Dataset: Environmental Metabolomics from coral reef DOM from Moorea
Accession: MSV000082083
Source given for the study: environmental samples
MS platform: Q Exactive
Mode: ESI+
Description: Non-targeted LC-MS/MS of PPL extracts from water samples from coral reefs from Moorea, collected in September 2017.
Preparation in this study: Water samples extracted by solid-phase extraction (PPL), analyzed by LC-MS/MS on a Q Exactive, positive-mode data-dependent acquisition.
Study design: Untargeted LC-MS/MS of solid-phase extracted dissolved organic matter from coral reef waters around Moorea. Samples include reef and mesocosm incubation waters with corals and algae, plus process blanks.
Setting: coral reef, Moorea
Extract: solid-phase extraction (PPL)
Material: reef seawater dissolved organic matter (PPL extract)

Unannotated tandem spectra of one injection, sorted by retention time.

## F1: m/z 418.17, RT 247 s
{"Mz": [77.0060,95.0161,145.0684,147.0472,151.0767,177.0926,189.0927,217.0880,231.1020,235.0991,245.0818,245.1194,259.0989,263.0937,273.1138,277.1094,287.0934,287.1306,291.1253,301.1095,305.1042,309.0995,319.1203,323.1152,333.0990,337.0930,337.1313,341.1258,347.1132,347.1515,351.1115,355.1426,365.1262,369.1209,383.1348,401.1427],
 "i": [29,59,54,100,27,30,48,28,40,31,37,29,41,31,29,46,30,28,30,29,49,30,61,63,40,33,97,28,41,27,50,38,95,38,91,40]}

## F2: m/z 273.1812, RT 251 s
{"Mz": [83.0495,93.0703,96.0809,97.0650,100.0760,101.0600,105.0703,107.0860,109.0649,111.0441,111.0808,114.0916,121.0652,123.0813,128.0708,129.0912,135.0806,146.1176,149.0967,153.0554,163.0759,167.0709,169.0863,177.0916,178.1230,180.1386,181.0868,195.1022,206.1180,212.1484,213.1533,224.1287,228.1599,241.1301,241.1667,256.1547],
 "i": [4,4,48,9,11,5,4,4,5,14,4,94,4,4,23,44,6,15,4,4,4,4,4,7,14,10,6,4,46,27,8,87,39,5,7,100]}

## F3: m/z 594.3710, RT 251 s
{"Mz": [87.0443,89.0599,99.0443,101.0600,127.0759,131.0707,133.0862,145.0863,177.1125,189.1128,195.1238,215.1281,239.1491,283.1754,327.2023,447.3474,577.3432],
 "i": [13,100,5,14,3,3,75,13,23,4,3,3,5,4,3,3,9]}

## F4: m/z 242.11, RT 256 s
{"Mz": [109.0583,110.0616,137.0726,138.0760,166.0710,167.0743,183.0699,184.0732,192.0693,193.0535,210.0801,242.1061],
 "i": [3,4,10,6,34,11,6,6,4,27,100,60]}

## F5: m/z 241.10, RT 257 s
{"Mz": [109.0584,136.0692,137.0725,163.0754,165.0676,166.0709,181.0860,182.0667,183.0700,184.0726,191.0667,192.0501,209.0370,209.0769,241.1031],
 "i": [4,7,8,2,30,14,3,3,6,2,5,27,2,100,60]}

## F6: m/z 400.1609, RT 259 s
{"Mz": [89.0600,117.0548,118.0582,143.0705,204.1017,227.1076,231.1024,246.1122,259.0967,262.1076,273.1125,287.0918,287.1277,290.1018,292.1185,301.1076,301.1437,305.1021,318.0974,319.1182,319.1543,322.1288,323.1128,329.1386,336.1080,337.1286,347.1122,347.1498,350.1242,351.1091,365.1231,365.1614,368.1341,382.1501,383.1315,400.1595],
 "i": [24,68,19,39,12,13,14,14,18,33,17,13,14,13,12,17,16,22,42,37,18,28,15,14,42,30,29,24,100,16,51,28,98,14,42,25]}

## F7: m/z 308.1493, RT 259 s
{"Mz": [188.1069,202.1228,216.1021,230.1179,258.1125,262.1438,276.1229,290.1388,308.1493],
 "i": [2,3,2,29,6,11,14,100,76]}

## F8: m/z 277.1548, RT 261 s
{"Mz": [83.0493,88.0759,89.0599,89.0789,101.0599,109.0649,119.0859,120.0809,121.0650,123.0809,127.0755,129.0523,130.0864,133.1015,135.0805,145.0862,147.0809,147.1169,148.0760,159.1168,161.0964,161.1328,162.1281,176.1437,187.1117,189.0923,189.1123,189.1282,190.1228,204.1386,216.1312,232.1335,245.0563,245.1294,259.1436,277.1549],
 "i": [6,5,2,3,4,3,3,9,3,2,84,5,23,3,2,6,2,6,4,2,3,5,3,3,2,2,3,5,17,12,2,79,7,5,6,100]}

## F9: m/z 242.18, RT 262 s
{"Mz": [82.0646,83.0679,84.0712,85.0836,87.0720,88.0751,97.0835,98.0867,100.0386,101.0420,103.0942,105.0458,111.0901,112.1025,113.1058,114.1094,127.1215,128.1249,130.1134,131.0889,131.1163,132.0651,132.0922,138.1092,156.1199,174.1307,182.0801,182.1177,188.1462,206.1564,207.1025,210.0788,210.1124,224.1302,225.1118,242.1764],
 "i": [8,23,18,9,11,21,9,18,24,21,10,9,8,68,66,11,95,45,12,19,15,8,14,15,100,21,15,21,19,17,8,18,14,9,10,11]}

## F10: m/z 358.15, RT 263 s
{"Mz": [89.0596,101.0598,127.0752,159.0805,173.0967,189.0908,203.1078,217.0858,231.1022,235.0971,245.0809,249.1133,259.0966,259.1328,263.0916,263.1282,266.1020,277.1074,277.1434,280.1174,281.1021,291.0866,291.1238,295.1177,305.1021,305.1385,308.1143,309.0964,309.1337,323.1129,323.1493,323.1950,326.1234,341.1235,341.1601,358.1538],
 "i": [24,19,26,18,21,24,17,26,31,23,19,23,22,24,30,41,19,65,29,21,23,22,17,54,43,40,23,21,19,100,55,18,98,64,36,23]}

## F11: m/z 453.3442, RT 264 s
{"Mz": [96.0809,113.1076,114.0915,115.0753,208.1813,209.1652,210.1492,226.1917,227.1757,228.1597,320.1862,321.2644,322.2491,339.2761,340.2596,421.1592,435.1747,435.3337,453.3443],
 "i": [9,5,27,1,2,34,1,9,5,8,2,2,34,3,5,2,2,65,100]}

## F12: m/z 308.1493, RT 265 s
{"Mz": [127.0756,188.1070,202.0861,202.1237,213.0764,216.1026,230.0820,230.1182,234.1847,241.1075,244.0603,244.0978,244.1340,248.0921,248.1275,258.0769,258.1124,258.1362,262.1064,262.1438,276.0879,276.1235,290.1047,290.1386,290.2099,291.1328,308.1494],
 "i": [2,3,4,3,3,5,3,21,2,2,3,2,2,4,4,3,4,4,5,9,8,30,6,81,2,3,100]}

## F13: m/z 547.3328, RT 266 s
{"Mz": [87.0442,89.0599,131.0702,133.0861,177.1124,447.3497],
 "i": [11,100,4,59,13,2]}

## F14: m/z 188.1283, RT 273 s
{"Mz": [83.0857,86.0966,93.0700,95.0856,110.0965,111.0805,121.0649,128.1071,129.0911,138.0915,139.0755,143.1068,156.1021,157.0861,174.1127],
 "i": [57,4,5,5,7,60,4,31,3,17,95,6,100,21,43]}

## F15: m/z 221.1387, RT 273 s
{"Mz": [83.0493,87.0442,89.0598,101.0598,115.0754,145.0860,189.1123],
 "i": [5,4,10,54,100,6,5]}

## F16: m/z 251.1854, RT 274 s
{"Mz": [99.0441,99.0806,101.0963,115.0755,117.0911,135.1016,138.0914,170.0443,175.1331,189.1276,193.1437,237.0396,251.1859],
 "i": [4,6,2,3,100,4,2,3,12,4,3,3,19]}

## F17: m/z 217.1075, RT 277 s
{"Mz": [83.0494,83.0858,85.0652,89.0234,89.0598,101.0598,111.0442,111.0802,113.0597,121.0649,125.0599,127.0755,129.0547,149.0598,155.0704,161.0601,167.0704,173.0811,175.0758,185.0817,199.0965,217.1071],
 "i": [16,3,3,2,11,15,66,3,2,4,2,5,17,2,100,2,3,97,7,3,10,74]}

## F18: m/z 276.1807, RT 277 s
{"Mz": [75.0444,83.0858,88.0759,97.0650,99.0443,106.0864,107.0856,111.0808,112.0760,113.0599,121.0652,135.0807,139.0760,149.0602,153.0916,163.0759,167.0701,181.0858,195.1020,199.0967,201.1125,209.0814,213.0768,213.1127,215.1281,223.0972,226.1441,227.0922,230.1207,241.1071,244.1536,258.1129,258.1464,258.1692,259.1183],
 "i": [23,7,64,3,5,100,2,5,2,3,2,3,3,3,3,3,3,6,4,4,4,6,4,4,24,3,7,3,3,11,9,4,2,13,5]}

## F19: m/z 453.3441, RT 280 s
{"Mz": [83.0858,100.1122,111.0445,127.0867,128.0707,139.0866,140.0706,182.1542,192.1385,209.1651,210.1491,226.1917,227.1761,228.1596,297.1521,308.2698,326.2802,335.2437,336.2286,343.3072,417.3231,435.3336,453.3442],
 "i": [2,23,2,1,3,3,1,6,1,24,21,8,1,2,1,1,5,1,9,1,2,31,100]}

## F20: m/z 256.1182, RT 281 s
{"Mz": [122.0601,136.0759,164.0707,168.1022,192.0657,196.0970,207.1238,224.0921,256.1174],
 "i": [3,6,9,3,38,21,3,100,7]}

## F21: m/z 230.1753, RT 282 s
{"Mz": [84.0809,112.1122,130.1227,174.1126,230.1753],
 "i": [2,27,32,100,38]}

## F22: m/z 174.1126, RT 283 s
{"Mz": [84.0809,95.0856,101.0598,112.1122,113.0965,130.1228,174.1128],
 "i": [4,4,3,30,1,62,100]}

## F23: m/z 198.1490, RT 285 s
{"Mz": [85.0650,86.0602,88.1123,113.0962,138.0915,152.1436,166.0864,170.1542,180.1385,198.1490],
 "i": [5,2,10,3,6,5,3,100,4,26]}

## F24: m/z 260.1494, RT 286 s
{"Mz": [83.0493,86.0602,97.0649,100.0758,101.0598,111.0442,115.0755,118.0863,129.0548,143.0705,150.0916,152.1072,161.0810,168.1021,170.1541,178.0865,183.1015,196.0970,198.1490,200.1283,211.0969,215.1758,225.1124,228.1233,260.1470],
 "i": [6,86,4,4,31,37,20,14,9,18,46,15,14,3,3,100,3,32,11,11,3,3,2,59,18]}

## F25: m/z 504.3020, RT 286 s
{"Mz": [87.0443,89.0599,117.0548,133.0861,161.0811,177.1125,487.2746],
 "i": [4,37,100,28,11,7,4]}

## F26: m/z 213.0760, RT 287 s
{"Mz": [79.0544,81.0701,93.0336,97.0649,111.0442,121.0284,125.0598,135.0805,153.0547,171.0653,185.0809,213.0756],
 "i": [5,2,36,29,2,2,78,2,100,15,3,3]}

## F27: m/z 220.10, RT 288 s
{"Mz": [83.0679,98.0504,99.0536,101.0784,102.0817,130.0766,131.0799,153.0913,159.0750,160.0780,177.0856,185.1176,191.1013,220.0980],
 "i": [3,29,9,19,12,61,21,4,100,16,16,8,3,11]}

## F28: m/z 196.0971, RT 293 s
{"Mz": [91.0544,93.0700,94.0653,108.0809,122.0602,136.0759,154.0864,164.0709,168.1022,178.0501,178.1224,196.0971],
 "i": [3,3,5,34,46,100,5,11,66,16,2,45]}

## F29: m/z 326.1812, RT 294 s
{"Mz": [87.0442,99.0441,117.0547,131.0704,161.0811,277.1283],
 "i": [17,100,57,8,4,4]}

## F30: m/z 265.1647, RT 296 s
{"Mz": [83.0493,89.0598,101.0598,115.0755,127.0755,131.0704,133.0860,233.1386],
 "i": [3,48,2,100,21,7,41,17]}

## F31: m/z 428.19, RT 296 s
{"Mz": [199.1119,215.1073,227.1065,229.1225,243.1020,255.1029,257.1176,269.1174,273.1131,283.1321,287.1287,297.1128,301.1071,301.1433,305.1020,305.1388,315.1231,319.1184,329.1388,333.0973,333.1334,343.1187,347.1122,347.1500,351.1450,357.1333,361.1291,365.1204,365.1620,375.1450,379.1412,393.1164,393.1555,411.1249,411.1712,428.1913],
 "i": [20,22,29,22,20,24,22,33,27,20,36,27,23,38,20,23,48,25,50,20,44,27,25,63,30,25,39,32,36,70,43,48,100,21,49,24]}

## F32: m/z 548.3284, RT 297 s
{"Mz": [87.0443,89.0599,117.0548,131.0706,133.0861,161.0811,177.1124,531.2999],
 "i": [6,48,100,2,32,12,9,3]}

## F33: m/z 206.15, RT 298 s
{"Mz": [98.0867,99.0902,111.0903,113.1057,114.1090,116.0529,130.0960,141.1281,142.1318,143.1439,144.1474,146.0603,160.0762,164.1077,170.1266,178.0861,188.0712,188.1085,188.1371,192.0659,206.1500],
 "i": [2,2,2,16,10,5,10,22,6,32,9,30,5,2,24,2,4,5,85,4,100]}

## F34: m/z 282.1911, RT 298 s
{"Mz": [89.0599,115.0755,127.0755,131.0705,133.0861,145.0861,233.1387,265.1652],
 "i": [37,100,15,5,45,5,46,6]}

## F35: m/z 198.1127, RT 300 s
{"Mz": [124.0759,138.0915,166.0865,198.1127],
 "i": [100,19,14,45]}

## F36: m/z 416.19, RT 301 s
{"Mz": [187.1117,189.0913,215.1079,219.1020,229.0874,233.1174,243.1019,247.0964,257.1177,261.1130,271.0973,275.1284,285.1123,289.1077,289.1435,303.0865,303.1230,307.1178,317.1390,321.0971,321.1341,331.1181,335.1124,335.1498,339.1443,345.1334,349.0916,349.1293,353.1224,353.1607,363.1444,367.0974,367.1420,381.1173,381.1558,399.1720],
 "i": [30,32,33,30,33,33,33,28,47,38,37,50,41,42,33,31,73,37,47,33,66,48,54,65,38,32,30,64,47,37,100,29,48,59,98,39]}

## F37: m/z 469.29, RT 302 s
{"Mz": [84.0802,85.0836,86.0868,97.0835,98.0869,98.0958,99.0991,100.1025,112.1026,113.1147,114.1182,115.1214,124.1025,126.1180,127.1214,129.1372,140.1338,141.1370,155.1535,156.1564,182.1727,183.1753,184.1774,255.2604,256.2637,284.2585,285.2617,302.2688,303.2723,309.1384,310.1414,382.2263,383.2295,400.2367,401.2394,447.3480],
 "i": [51,64,25,31,26,31,61,51,29,34,45,26,26,39,37,24,30,43,37,43,43,58,31,27,28,100,58,77,48,40,41,90,63,76,57,43]}

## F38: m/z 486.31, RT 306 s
{"Mz": [85.0835,86.0869,100.1025,101.1057,173.0965,241.1229,243.1021,269.1164,285.1120,313.1082,315.1222,327.1256,329.1396,331.1186,341.1383,345.1339,355.1177,359.1123,359.1503,369.1356,373.1285,382.2432,387.1440,391.1409,400.2547,401.1215,405.1577,414.2712,419.1341,423.1647,432.2805,433.1450,437.1447,447.3479,451.1598,469.1742],
 "i": [26,25,33,24,20,22,26,22,25,25,26,36,23,20,25,36,28,22,30,20,44,56,25,54,25,25,32,100,40,31,75,52,29,40,68,39]}

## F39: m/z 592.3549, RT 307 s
{"Mz": [87.0442,89.0599,117.0548,131.0705,133.0861,161.0811,175.0970,177.1124,221.1386,447.3466],
 "i": [14,78,100,4,51,10,2,16,2,3]}

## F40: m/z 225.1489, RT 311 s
{"Mz": [81.0701,83.0858,85.0286,91.0542,93.0699,95.0856,99.0442,105.0700,107.0857,109.0650,109.1013,119.0855,121.1013,123.0806,123.1170,125.0963,133.1014,137.0599,137.0963,139.1120,147.0807,147.1170,149.0963,151.0756,161.0964,165.0547,165.0914,165.1278,167.1069,179.1068,183.1382,189.1278,193.0861,207.1017,207.1383,225.1486],
 "i": [6,3,100,2,3,7,43,5,21,15,5,5,13,17,63,11,2,3,5,7,5,5,11,13,4,5,8,8,22,6,19,4,3,6,96,35]}
